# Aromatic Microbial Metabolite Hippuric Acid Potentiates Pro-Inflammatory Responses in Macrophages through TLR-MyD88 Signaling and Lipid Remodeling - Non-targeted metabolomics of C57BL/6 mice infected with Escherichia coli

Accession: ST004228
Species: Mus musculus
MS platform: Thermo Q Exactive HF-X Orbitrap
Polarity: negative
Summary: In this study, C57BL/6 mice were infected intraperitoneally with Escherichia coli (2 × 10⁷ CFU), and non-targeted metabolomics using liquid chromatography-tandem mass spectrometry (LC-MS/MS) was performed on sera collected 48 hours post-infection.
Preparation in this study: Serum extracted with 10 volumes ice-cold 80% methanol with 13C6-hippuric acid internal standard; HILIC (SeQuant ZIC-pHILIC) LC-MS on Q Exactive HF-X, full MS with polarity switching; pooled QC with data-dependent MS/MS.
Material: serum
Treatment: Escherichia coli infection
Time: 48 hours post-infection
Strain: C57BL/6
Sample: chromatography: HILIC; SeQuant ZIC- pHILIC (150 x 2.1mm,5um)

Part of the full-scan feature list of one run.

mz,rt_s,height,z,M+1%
121.0295,1058,9.9e5,-,-
372.9028,1059,2.2e6,-,-
86.9747,1059,1.9e6,-,-
394.8728,1059,3.6e5,-,-
334.8490,1062,4.1e5,-,-
96.9697,1063,8.8e5,-,-
84.0091,1064,3.4e6,-,-
93.0346,1064,2.8e6,-,-
219.1755,1064,2.7e6,-,-
91.0221,1064,1.8e6,-,-
78.9591,1064,1.3e6,-,-
548.8673,1064,1.2e6,-,-
101.0608,1064,1.1e6,-,-
216.9254,1064,8.6e5,-,-
116.9285,1065,2.3e6,-,-
94.9927,1065,8.3e5,-,-
256.8716,1065,3.5e5,-,-
276.8804,1065,2.4e5,-,-
196.8949,1066,3.0e5,-,-
234.9359,1069,1.3e6,-,-
121.0295,1069,1.0e6,-,-
256.9180,1069,2.2e5,-,-
84.0091,1071,3.7e6,-,-
191.0198,1071,2.3e6,-,-
93.0346,1072,2.8e6,-,-
143.1077,1072,1.5e6,-,-
157.1234,1072,1.2e6,-,-
89.0244,1072,5.4e5,-,-
234.9236,1073,2.1e6,1,2
174.9612,1073,5.6e5,-,-
234.9359,1075,1.4e6,-,-
272.8878,1075,3.8e5,-,-
196.9387,1077,3.5e6,-,-
138.0196,1077,2.5e6,-,-
143.1077,1077,1.5e6,-,-
101.0608,1077,1.1e6,-,-
94.9930,1077,8.5e5,-,-
219.1755,1078,2.7e6,-,-
115.0764,1078,1.0e6,-,-
414.8591,1078,2.6e5,-,-
84.0091,1081,3.4e6,-,-
196.9387,1082,3.3e6,-,-
138.0196,1082,2.3e6,-,-
234.9360,1082,1.4e6,-,-
121.0295,1083,1.0e6,-,-
143.1077,1085,1.5e6,-,-
87.0451,1086,7.2e5,-,-
101.0608,1088,1.1e6,-,-
94.9928,1089,9.5e5,-,-
94.9903,1089,5.6e5,-,-
86.9747,1092,2.1e6,-,-
91.0221,1094,1.7e6,-,-
234.9360,1094,1.4e6,-,-
89.0244,1096,5.4e5,-,-
234.9236,1097,2.1e6,-,-
191.0198,1097,1.9e6,-,-
275.8821,1097,8.0e5,-,-
352.8595,1097,4.2e5,-,-
91.0221,1098,1.8e6,-,-
121.0295,1098,1.0e6,-,-
74.9938,1098,3.6e5,-,-
200.9532,1098,2.9e5,-,-
406.8406,1098,2.3e5,-,-
86.9747,1102,2.0e6,-,-
174.9523,1102,5.8e5,-,-
174.9635,1102,2.3e5,-,-
91.0221,1103,1.6e6,-,-
78.9589,1103,1.1e6,-,-
176.9608,1103,8.0e5,-,-
372.8907,1103,5.8e5,-,-
94.9930,1104,1.1e6,-,-
116.9285,1106,2.1e6,-,-
101.0608,1106,1.0e6,-,-
196.9387,1107,2.8e6,-,-
194.9059,1107,1.9e6,-,-
86.9747,1110,2.0e6,-,-
143.1077,1110,1.5e6,-,-
248.8871,1110,2.6e5,-,-
214.9368,1111,1.4e6,-,-
174.9522,1112,5.6e5,-,-
84.0091,1114,3.5e6,-,-
196.9387,1115,2.7e6,-,-
234.9236,1115,1.9e6,-,-
96.9697,1115,9.6e5,-,-
87.0451,1115,7.4e5,-,-
726.7934,1115,2.1e5,-,-
219.1755,1118,2.7e6,-,-
191.0198,1118,1.9e6,-,-
121.0295,1119,1.0e6,-,-
174.9526,1119,5.9e5,-,-
93.0346,1120,2.7e6,-,-
138.0196,1120,2.5e6,-,-
216.9342,1120,2.2e5,-,-
90.9714,1120,2.2e5,-,-
526.8853,1121,1.3e6,-,-
94.9930,1121,1.2e6,-,-
572.8253,1121,2.6e5,-,-
358.9068,1121,2.5e5,-,-
87.0451,1122,7.3e5,-,-
89.0244,1122,6.2e5,-,-
548.8548,1122,3.1e5,-,-
352.9250,1122,2.7e5,-,-
76.9700,1122,2.6e5,-,-
219.1755,1123,2.6e6,-,-
86.9747,1123,2.0e6,1,2
143.1077,1123,1.5e6,-,-
101.0608,1123,1.1e6,-,-
94.9904,1123,5.3e5,-,-
374.8669,1123,4.1e5,-,-
93.0346,1124,2.7e6,-,-
174.9523,1124,6.1e5,-,-
550.8309,1124,2.6e5,-,-
234.9360,1125,1.6e6,-,-
392.8773,1125,1.4e6,1,5
249.8849,1125,3.2e5,-,-
138.0197,1127,2.3e6,-,-
115.0764,1129,1.1e6,-,-
374.8789,1130,1.4e6,-,-
78.9591,1130,1.2e6,-,-
216.9254,1130,1.0e6,-,-
87.0451,1130,7.1e5,-,-
272.9243,1130,3.7e5,-,-
550.8434,1130,3.5e5,-,-
396.8609,1130,3.0e5,-,-
351.9243,1131,2.8e5,-,-
120.9723,1131,2.1e5,-,-
570.8365,1131,2.1e5,-,-
191.0198,1132,2.0e6,-,-
234.9360,1132,1.6e6,-,-
101.0608,1132,1.1e6,-,-
73.0295,1132,4.8e5,-,-
219.1755,1133,2.6e6,-,-
138.0197,1133,2.4e6,-,-
116.9285,1135,2.5e6,-,-
94.9930,1135,1.3e6,-,-
312.9011,1136,2.5e5,-,-
234.9237,1137,2.2e6,-,-
252.9342,1137,9.2e5,-,-
330.9116,1137,3.8e5,1,8
294.8902,1137,2.1e5,-,-
96.9601,1138,2.3e5,-,-
219.1756,1140,2.4e6,-,-
195.9059,1140,1.1e6,-,-
90.9336,1140,2.8e5,-,-
84.0091,1141,2.9e6,-,-
143.1078,1143,1.4e6,-,-
272.8835,1143,8.9e5,-,-
192.9115,1143,3.9e5,-,-
114.9341,1143,3.2e5,-,-
117.9287,1144,8.0e5,1,6
115.0765,1146,9.3e5,-,-
84.0092,1147,2.9e6,-,-
166.9937,1147,5.4e5,-,-
101.0608,1148,1.0e6,-,-
172.9581,1148,9.4e5,-,-
265.1482,1148,5.5e5,-,-
115.0765,1150,1.0e6,-,-
76.9701,1150,3.7e5,-,-
143.1078,1151,1.5e6,-,-
157.1235,1151,1.1e6,-,-
166.9938,1152,4.9e5,-,-
73.0295,1152,4.8e5,-,-
86.9748,1152,4.1e5,-,-
78.9591,1152,3.2e5,-,-
258.9133,1152,3.1e5,-,-
112.9856,1152,2.6e5,-,-
101.0608,1153,1.1e6,-,-
94.9930,1153,7.6e5,-,-
170.9970,1155,4.1e5,-,-
172.9581,1158,1.8e6,-,-
93.0346,1160,3.8e6,-,-
87.0452,1160,7.4e5,-,-
171.1392,1160,5.6e5,-,-
154.9474,1160,3.1e5,-,-
101.0608,1161,1.1e6,-,-
100.9856,1161,7.2e5,-,-
122.9676,1161,3.7e5,-,-
233.1913,1161,3.1e5,1,19
172.9580,1162,2.0e6,-,-
116.9286,1163,3.6e6,-,-
232.9249,1165,2.6e5,-,-
228.9320,1166,3.4e5,-,-
96.9698,1167,8.7e5,-,-
87.0452,1168,8.0e5,-,-
144.9755,1168,4.1e5,-,-
138.0197,1169,2.5e6,-,-
188.9395,1169,3.7e5,-,-
94.9929,1171,4.2e5,-,-
93.0346,1173,4.0e6,-,-
116.9286,1173,3.0e6,-,-
121.0295,1173,1.2e6,-,-
141.0113,1174,3.3e5,1,8
93.0347,1175,3.9e6,-,-
93.0346,1177,4.3e6,-,-
219.1756,1177,3.5e6,-,-
91.0221,1177,2.1e6,-,-
143.1078,1177,1.9e6,-,-
101.0608,1177,1.2e6,-,-
87.0452,1177,8.4e5,-,-
89.0245,1177,5.7e5,-,-
138.0197,1178,2.5e6,-,-
144.9755,1178,4.1e5,-,-
116.9285,1180,3.0e6,-,-
115.0765,1180,1.3e6,-,-
351.3115,1180,3.1e5,-,-
76.9701,1182,5.6e5,-,-
93.0346,1183,3.9e6,-,-
101.0608,1183,1.3e6,-,-
96.9698,1184,8.6e5,-,-
194.9060,1185,2.9e6,-,-
121.0295,1185,1.3e6,-,-
143.9156,1185,4.2e5,-,-
219.1756,1187,3.7e6,-,-
138.0197,1187,2.5e6,-,-
91.0221,1187,2.0e6,-,-
143.1078,1187,2.0e6,-,-
157.1234,1187,1.6e6,-,-
172.9580,1187,1.5e6,-,-
115.0765,1187,1.5e6,-,-
112.9856,1187,8.7e5,-,-
75.0088,1187,5.6e5,-,-
116.9286,1188,3.4e6,-,-
89.0245,1188,6.7e5,-,-
73.0295,1188,5.4e5,-,-
95.9802,1188,5.0e5,-,-
163.1129,1198,9.1e5,-,-
138.0197,1199,2.6e6,-,-
91.0221,1201,2.1e6,-,-
85.0295,1201,2.5e5,-,-
172.9580,1202,1.5e6,-,-
93.0346,1204,4.0e6,-,-
101.0608,1204,1.3e6,-,-
112.9856,1204,1.0e6,-,-
89.0245,1206,7.2e5,-,-
84.0091,1207,1.7e6,-,-
116.9286,1209,2.8e6,-,-
121.0295,1209,1.4e6,-,-
93.0346,1211,4.0e6,-,-
116.9286,1211,2.7e6,-,-
85.0295,1213,2.7e5,-,-
89.0245,1214,6.3e5,-,-
138.0197,1219,2.5e6,-,-
89.0245,1220,7.2e5,-,-
73.0295,1221,5.4e5,-,-
85.9996,1221,4.1e5,-,-
87.0452,1223,1.0e6,-,-
101.0608,1225,1.3e6,-,-
93.0346,1228,4.3e6,-,-
75.0088,1228,1.3e6,-,-
172.9579,1231,6.3e5,-,-
163.1129,1232,7.5e5,-,-
116.9285,1233,2.2e6,-,-
89.0245,1233,6.9e5,-,-
121.0295,1234,1.6e6,-,-
93.0346,1235,4.6e6,-,-
112.9856,1235,1.6e6,-,-
157.1234,1238,1.9e6,-,-
219.1756,1239,4.0e6,-,-
138.0197,1239,2.6e6,-,-
101.0608,1239,1.4e6,-,-
116.9286,1241,2.0e6,-,-
85.0295,1244,4.1e5,-,-
93.0346,1247,4.6e6,-,-
84.0091,1247,1.8e6,-,-
85.0295,1247,4.2e5,-,-
219.1756,1248,4.0e6,-,-
138.0197,1248,2.5e6,-,-
143.1077,1248,2.1e6,-,-
121.0295,1248,1.6e6,-,-
163.1129,1248,8.5e5,-,-
93.0346,1253,4.4e6,-,-
95.9802,1255,4.1e5,-,-
93.0347,1256,4.7e6,-,-
163.1129,1257,8.0e5,-,-
116.9285,1259,1.7e6,-,-
194.9060,1259,8.8e5,-,-
89.0245,1259,7.7e5,-,-
143.1077,1260,2.2e6,-,-
75.0088,1260,1.5e6,-,-
101.0608,1260,1.4e6,-,-
85.0295,1260,4.7e5,-,-
138.0197,1261,2.6e6,-,-
91.0221,1261,2.0e6,-,-
115.0764,1261,1.7e6,-,-
138.0197,1264,2.5e6,-,-
101.0608,1264,1.4e6,-,-
163.1129,1264,8.8e5,-,-
169.0983,1264,3.6e5,-,-
89.0245,1266,7.0e5,-,-
75.0088,1268,1.5e6,-,-
85.0295,1269,4.9e5,-,-
194.9059,1270,6.9e5,-,-
89.0245,1271,7.5e5,-,-
112.9856,1272,2.0e6,-,-
121.0295,1272,1.6e6,-,-
76.9701,1272,4.9e5,-,-
138.0197,1274,2.4e6,-,-
163.1129,1274,8.8e5,-,-
93.0346,1276,4.7e6,-,-
116.9285,1279,1.3e6,-,-
154.0874,1279,4.6e5,-,-
121.0295,1281,1.6e6,-,-
75.0088,1282,1.7e6,-,-
89.0245,1282,7.6e5,-,-
87.0452,1288,1.3e6,-,-
89.0245,1288,8.1e5,-,-
194.9059,1288,5.9e5,-,-
219.1756,1289,4.0e6,-,-
138.0197,1289,2.5e6,-,-
115.0764,1289,1.7e6,-,-
116.9285,1289,1.2e6,-,-
199.1705,1289,6.6e5,-,-
121.0295,1292,1.8e6,-,-
163.1129,1292,9.5e5,-,-
157.1234,1293,2.1e6,-,-
91.0221,1293,2.0e6,-,-
75.0088,1293,1.8e6,-,-
115.0765,1294,1.7e6,-,-
171.1391,1294,1.4e6,-,-
73.0295,1294,6.8e5,-,-
116.9285,1296,1.1e6,-,-
194.9059,1297,5.5e5,-,-
172.9579,1298,8.8e5,-,-
166.0544,1301,2.9e6,-,-
112.9856,1303,2.2e6,-,-
91.0221,1303,2.0e6,-,-
101.0608,1303,1.5e6,-,-
89.0245,1303,8.2e5,-,-
121.0295,1305,1.7e6,-,-
163.1129,1305,9.4e5,-,-
169.0983,1305,5.2e5,-,-
75.0088,1306,2.1e6,-,-
84.0091,1306,1.6e6,-,-
116.9285,1306,1.1e6,-,-
91.0221,1309,2.0e6,-,-
121.0295,1311,1.7e6,-,-
129.0921,1311,8.4e5,-,-
163.1129,1311,8.2e5,-,-
219.1756,1312,4.0e6,-,-
166.0543,1312,3.0e6,-,-
157.1234,1312,2.2e6,-,-
112.9856,1312,2.1e6,-,-
75.0088,1312,1.9e6,-,-
84.0091,1312,1.6e6,-,-
101.0608,1312,1.4e6,-,-
89.0245,1312,8.8e5,-,-
85.0295,1312,6.3e5,-,-
194.9059,1312,5.2e5,-,-
138.0197,1314,2.5e6,-,-
94.0380,1315,3.4e5,-,-
169.0983,1316,5.6e5,-,-
163.1129,1318,8.7e5,-,-
93.0346,1321,4.7e6,-,-
219.1756,1322,4.1e6,-,-
101.0608,1322,1.4e6,-,-
89.0245,1322,9.4e5,-,-
143.1077,1323,2.4e6,-,-
115.0764,1323,1.8e6,-,-
84.0091,1323,1.6e6,-,-
116.9285,1323,1.0e6,-,-
138.0197,1325,2.5e6,-,-
219.1756,1328,4.1e6,-,-
91.0221,1328,2.1e6,-,-
75.0088,1328,1.9e6,-,-
112.9856,1329,2.1e6,-,-
101.0608,1329,1.4e6,-,-
73.0295,1329,7.6e5,-,-
194.9059,1331,4.5e5,-,-
219.1756,1333,3.9e6,-,-
93.0346,1335,4.5e6,-,-
116.9285,1336,8.5e5,-,-
219.1756,1337,3.9e6,-,-
172.9579,1337,5.7e5,-,-
87.0452,1338,1.3e6,-,-
91.0221,1340,1.9e6,-,-
101.0608,1340,1.4e6,-,-
163.1129,1340,8.1e5,-,-
169.0983,1340,6.4e5,-,-
121.0295,1341,1.8e6,-,-
84.0091,1341,1.5e6,-,-
89.0245,1341,8.5e5,-,-
166.0544,1346,3.6e6,-,-
163.1129,1346,8.1e5,-,-
75.0088,1348,1.9e6,-,-
96.9698,1348,6.8e5,-,-
101.0608,1350,1.3e6,-,-
84.0091,1352,1.7e6,-,-
163.1129,1352,8.4e5,-,-
116.9285,1352,8.0e5,-,-
169.0983,1352,6.5e5,-,-
85.0295,1352,6.3e5,-,-
138.0197,1353,2.4e6,-,-
112.9856,1353,2.3e6,-,-
194.9060,1358,4.2e5,-,-
138.0197,1359,2.5e6,-,-
91.0221,1360,1.9e6,-,-
85.0295,1364,5.9e5,-,-
75.0088,1366,1.8e6,-,-
169.0983,1368,6.7e5,-,-
91.0221,1370,2.0e6,-,-
